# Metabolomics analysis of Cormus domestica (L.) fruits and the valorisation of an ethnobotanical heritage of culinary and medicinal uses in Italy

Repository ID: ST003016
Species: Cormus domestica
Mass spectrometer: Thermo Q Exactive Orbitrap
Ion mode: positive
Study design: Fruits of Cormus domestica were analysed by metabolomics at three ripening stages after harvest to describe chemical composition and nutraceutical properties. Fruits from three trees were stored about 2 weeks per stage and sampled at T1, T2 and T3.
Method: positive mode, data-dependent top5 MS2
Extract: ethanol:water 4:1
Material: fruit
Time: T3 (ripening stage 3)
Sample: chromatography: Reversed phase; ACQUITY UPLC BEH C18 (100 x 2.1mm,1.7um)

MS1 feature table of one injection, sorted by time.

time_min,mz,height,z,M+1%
6.25,229.141,1.8e6,-,-
6.25,207.159,7.0e5,-,-
6.25,251.089,4.8e5,-,-
6.26,249.110,3.3e6,-,-
6.26,169.086,3.0e6,-,-
6.26,227.128,1.9e6,-,-
6.26,337.162,1.6e6,-,-
6.26,277.141,9.5e5,-,-
6.26,163.039,7.2e5,-,-
6.26,327.178,6.1e5,-,-
6.26,217.047,4.9e5,-,-
6.26,221.114,4.7e5,-,-
6.28,407.792,4.8e6,-,-
6.28,251.125,2.6e6,-,-
6.28,135.117,2.3e6,-,-
6.28,350.217,1.8e6,-,-
6.28,417.173,1.6e6,-,-
6.28,487.215,1.6e6,-,-
6.28,143.034,1.3e6,-,-
6.28,395.191,7.3e5,-,-
6.28,377.180,5.2e5,-,-
6.28,130.123,4.8e5,-,-
6.29,306.243,4.2e6,-,-
6.29,171.138,1.4e6,-,-
6.29,187.133,8.0e5,-,-
6.30,78.053,9.8e5,-,-
6.30,241.104,9.4e5,-,-
6.30,350.269,7.7e5,-,-
6.30,430.229,5.5e5,-,-
6.30,211.169,4.9e5,-,-
6.31,368.219,5.6e6,2,33
6.31,372.214,5.4e6,2,52
6.31,696.538,5.0e6,1,49
6.31,77.943,3.9e6,-,-
6.31,717.467,3.6e6,1,35
6.31,373.214,3.4e6,2,44
6.31,724.569,3.2e6,1,35
6.31,77.941,3.0e6,-,-
6.31,75.499,2.8e6,-,-
6.31,370.716,2.2e6,-,-
6.31,114.091,2.2e6,-,-
6.31,366.715,2.1e6,-,-
6.31,85.064,2.1e6,-,-
6.31,393.226,1.7e6,2,40
6.31,369.216,1.6e6,2,59
6.31,75.612,1.4e6,-,-
6.31,352.238,1.2e6,-,-
6.31,769.481,1.2e6,-,-
6.31,763.463,1.0e6,-,-
6.31,366.222,6.2e5,-,-
6.33,159.117,3.5e6,1,14
6.33,213.112,2.9e6,-,-
6.33,230.139,1.9e6,-,-
6.33,382.729,1.3e6,-,-
6.33,167.107,1.1e6,-,-
6.33,370.229,6.1e5,-,-
6.34,325.227,4.3e6,-,-
6.34,235.094,4.2e6,-,-
6.34,177.127,3.0e6,1,14
6.34,396.235,2.2e6,2,39
6.34,217.120,2.0e6,-,-
6.34,332.258,1.8e6,-,-
6.36,127.112,1.0e6,-,-
6.36,306.191,8.1e5,-,-
6.37,441.173,3.8e6,1,21
6.37,311.146,3.3e6,1,14
6.37,195.099,1.5e6,-,-
6.37,171.979,9.4e5,-,-
6.37,223.169,4.9e5,-,-
6.38,134.996,5.6e6,-,-
6.38,173.985,3.3e6,-,-
6.38,436.217,2.0e6,-,-
6.38,211.133,2.0e6,-,-
6.38,281.172,1.9e6,-,-
6.38,233.115,1.5e6,-,-
6.38,318.227,9.6e5,-,-
6.38,383.168,7.7e5,-,-
6.38,192.175,6.3e5,-,-
6.38,401.180,6.1e5,-,-
6.38,133.065,5.3e5,-,-
6.40,325.162,1.3e6,-,-
6.40,337.162,1.3e6,-,-
6.40,353.157,5.6e5,-,-
6.41,209.078,2.2e6,-,-
6.41,244.227,8.8e5,-,-
6.41,341.138,4.9e5,-,-
6.42,129.052,4.2e6,-,-
6.42,209.114,4.0e6,-,-
6.42,281.136,2.1e6,-,-
6.42,128.980,1.1e6,-,-
6.42,397.183,1.0e6,-,-
6.42,487.215,9.9e5,-,-
6.42,155.143,6.5e5,-,-
6.42,276.180,5.8e5,-,-
6.42,186.149,5.1e5,-,-
6.42,379.172,5.1e5,-,-
6.42,255.120,5.0e5,-,-
6.44,369.188,1.8e6,1,19
6.44,329.243,1.4e6,-,-
6.44,207.099,1.1e6,-,-
6.44,265.141,8.5e5,-,-
6.44,433.204,7.8e5,-,-
6.44,185.118,5.5e5,-,-
6.44,278.211,5.5e5,-,-
6.44,137.980,4.7e5,-,-
6.45,339.141,2.3e6,1,14
6.45,271.154,8.5e5,-,-
6.45,329.193,8.2e5,-,-
6.45,334.186,7.8e5,-,-
6.45,362.217,4.7e5,-,-
6.47,529.882,5.6e6,2,63
6.47,293.136,3.1e6,1,15
6.47,323.146,2.8e6,1,16
6.47,540.873,2.6e6,2,69
6.47,211.094,2.6e6,-,-
6.47,346.263,1.1e6,-,-
6.47,203.128,9.2e5,-,-
6.47,249.146,9.1e5,-,-
6.47,339.178,5.0e5,-,-
6.48,464.334,5.6e6,2,56
6.48,399.199,4.7e6,1,18
6.48,173.985,3.6e6,-,-
6.48,125.986,2.5e6,-,-
6.48,181.122,1.7e6,-,-
6.48,215.164,1.7e6,-,-
6.48,115.039,1.3e6,-,-
6.48,297.167,1.2e6,-,-
6.48,385.183,1.2e6,-,-
6.48,287.102,1.0e6,-,-
6.48,387.199,9.0e5,-,-
6.48,367.173,9.0e5,-,-
6.48,609.230,8.7e5,-,-
6.48,189.112,7.1e5,-,-
6.48,215.128,7.1e5,-,-
6.48,179.143,6.1e5,-,-
6.49,227.128,5.1e6,1,13
6.49,249.110,3.1e6,1,12
6.49,239.162,1.1e6,-,-
6.49,197.114,9.3e5,-,-
6.49,157.122,8.6e5,-,-
6.49,417.173,7.8e5,-,-
6.51,153.127,3.7e6,1,11
6.51,327.141,1.8e6,-,-
6.51,353.193,9.7e5,-,-
6.51,283.188,9.3e5,-,-
6.51,365.157,5.9e5,-,-
6.52,143.034,1.2e6,-,-
6.53,241.203,2.0e6,2,31
6.53,90.977,1.6e6,-,-
6.53,211.133,7.9e5,-,-
6.53,351.178,7.7e5,-,-
6.53,417.118,7.0e5,-,-
6.53,200.201,6.0e5,-,-
6.53,219.026,5.9e5,-,-
6.53,457.241,5.4e5,-,-
6.53,403.230,5.0e5,-,-
6.55,293.172,8.9e5,-,-
6.55,313.162,7.6e5,-,-
6.55,297.196,5.8e5,-,-
6.56,159.080,1.9e6,-,-
6.56,346.222,9.6e5,-,-
6.56,330.227,6.1e5,-,-
6.56,439.230,4.8e5,-,-
6.57,295.152,4.2e6,-,-
6.57,576.409,3.4e6,-,-
6.57,307.151,2.3e6,1,16
6.57,381.188,1.6e6,-,-
6.57,318.191,1.3e6,-,-
6.57,302.196,1.2e6,-,-
6.57,267.159,1.0e6,-,-
6.57,267.120,9.0e5,-,-
6.57,309.167,8.6e5,-,-
6.59,257.054,5.5e6,-,-
6.59,259.052,3.3e6,-,-
6.59,249.101,2.7e6,-,-
6.59,254.057,2.5e6,-,-
6.59,247.139,2.4e6,-,-
6.59,215.113,1.7e6,-,-
6.59,249.063,1.7e6,-,-
6.59,278.081,1.5e6,-,-
6.59,360.289,1.1e6,-,-
6.59,236.167,1.0e6,-,-
6.59,277.717,1.0e6,-,-
6.59,144.138,9.3e5,-,-
6.59,246.066,7.5e5,-,-
6.59,251.058,6.3e5,-,-
6.59,233.123,5.5e5,-,-
6.60,147.138,1.2e6,-,-
6.60,197.117,5.2e5,-,-
6.61,429.756,4.3e6,2,40
6.61,809.622,4.2e6,1,44
6.61,441.173,4.0e6,-,-
6.61,153.127,3.9e6,-,-
6.61,90.506,3.4e6,-,-
6.61,90.508,3.1e6,-,-
6.61,99.199,2.9e6,-,-
6.61,436.217,2.8e6,-,-
6.61,427.258,2.6e6,-,-
6.61,425.759,2.5e6,-,-
6.61,830.551,2.4e6,1,46
